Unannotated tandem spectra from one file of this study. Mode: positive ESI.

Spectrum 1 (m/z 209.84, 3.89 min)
M/Z | height
:--- | :---
69.93 | 4
83.82 | 12
109.97 | 4
124.92 | 23
135.94 | 11
152.80 | 10
163.94 | 15
165.91 | 25
168.95 | 5
181.01 | 100
182.00 | 11
191.03 | 9
192.00 | 57
193.04 | 9

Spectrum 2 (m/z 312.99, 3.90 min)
M/Z | height
:--- | :---
183.04 | 13
197.00 | 76
215.11 | 15
223.13 | 14
252.13 | 11
266.12 | 22
267.08 | 17
268.10 | 28
269.19 | 17
282.10 | 12
294.12 | 100
295.11 | 87
296.08 | 21
302.90 | 15

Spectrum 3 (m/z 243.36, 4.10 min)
M/Z | height
:--- | :---
128.93 | 12
129.86 | 5
146.96 | 76
196.04 | 5
197.09 | 4
198.01 | 4
209.19 | 3
212.13 | 3
215.00 | 4
224.05 | 13
225.04 | 100
226.05 | 45
227.02 | 85
234.50 | 4

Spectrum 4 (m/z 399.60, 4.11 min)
M/Z | height
:--- | :---
229.10 | 83
268.03 | 21
271.02 | 14
284.05 | 38
285.07 | 15
286.12 | 29
301.06 | 17
339.08 | 16
355.09 | 14
380.15 | 73
381.11 | 100
382.11 | 69
389.72 | 15
390.94 | 13

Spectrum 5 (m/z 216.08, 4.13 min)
M/Z | height
:--- | :---
69.83 | 62
70.84 | 3
115.90 | 100
116.86 | 6
169.03 | 14
197.04 | 7
198.03 | 5
198.94 | 8

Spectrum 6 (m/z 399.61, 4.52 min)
M/Z | height
:--- | :---
219.01 | 19
229.09 | 100
268.06 | 22
283.17 | 13
284.04 | 29
285.01 | 13
286.06 | 25
301.20 | 13
356.06 | 12
380.24 | 52
381.16 | 82
382.12 | 66
383.17 | 12
390.45 | 16

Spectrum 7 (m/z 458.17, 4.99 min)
M/Z | height
:--- | :---
157.97 | 4
380.30 | 21
381.24 | 5
398.29 | 100
399.29 | 21

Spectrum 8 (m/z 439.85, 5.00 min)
M/Z | height
:--- | :---
183.02 | 7
210.94 | 40
213.03 | 6
229.09 | 100
230.09 | 14
244.03 | 42
324.10 | 48
325.16 | 10
326.22 | 73
327.15 | 15
380.28 | 30
381.29 | 7
421.12 | 11
422.23 | 7

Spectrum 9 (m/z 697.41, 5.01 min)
M/Z | height
:--- | :---
452.28 | 4
453.24 | 7
550.29 | 7
568.27 | 17
569.39 | 4
579.29 | 4
597.27 | 30
598.27 | 9
651.38 | 10
652.28 | 21
653.25 | 7
678.32 | 40
679.27 | 100
680.29 | 26

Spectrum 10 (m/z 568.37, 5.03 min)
M/Z | height
:--- | :---
398.19 | 9
425.11 | 3
453.32 | 20
471.15 | 100
472.38 | 32
549.30 | 4
550.49 | 6
551.41 | 3

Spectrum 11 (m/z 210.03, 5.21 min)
M/Z | height
:--- | :---
83.96 | 5
95.84 | 6
109.91 | 5
124.86 | 8
135.94 | 13
163.93 | 20
164.95 | 6
165.97 | 35
166.99 | 5
181.00 | 100
182.02 | 16
191.06 | 14
192.01 | 79
192.98 | 10

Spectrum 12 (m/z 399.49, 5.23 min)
M/Z | height
:--- | :---
229.09 | 100
250.99 | 12
268.05 | 16
283.07 | 13
284.00 | 19
285.07 | 16
286.05 | 22
301.06 | 16
339.14 | 11
356.15 | 13
380.18 | 83
381.15 | 70
382.15 | 56
390.46 | 12

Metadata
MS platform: LTQ FT
Study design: Streptomyces coelicolor colonies on agar were analysed by nanoDESI-MS to test the effect of an actinobacterial signaling metabolite (HYM) compared with untreated controls. Colonies were sampled over several days in polar and non-polar modes.
Preparation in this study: nanoDESI-MS directly from colonies on agar; polar and non-polar extraction solvents; LTQ FT instrument.
Run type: medium control
Treatment: untreated control
Method: nanoDESI-MS polar
Material: agar medium
Project: Streptomyces coelicolor vs. bacterial signaling molecules
Repository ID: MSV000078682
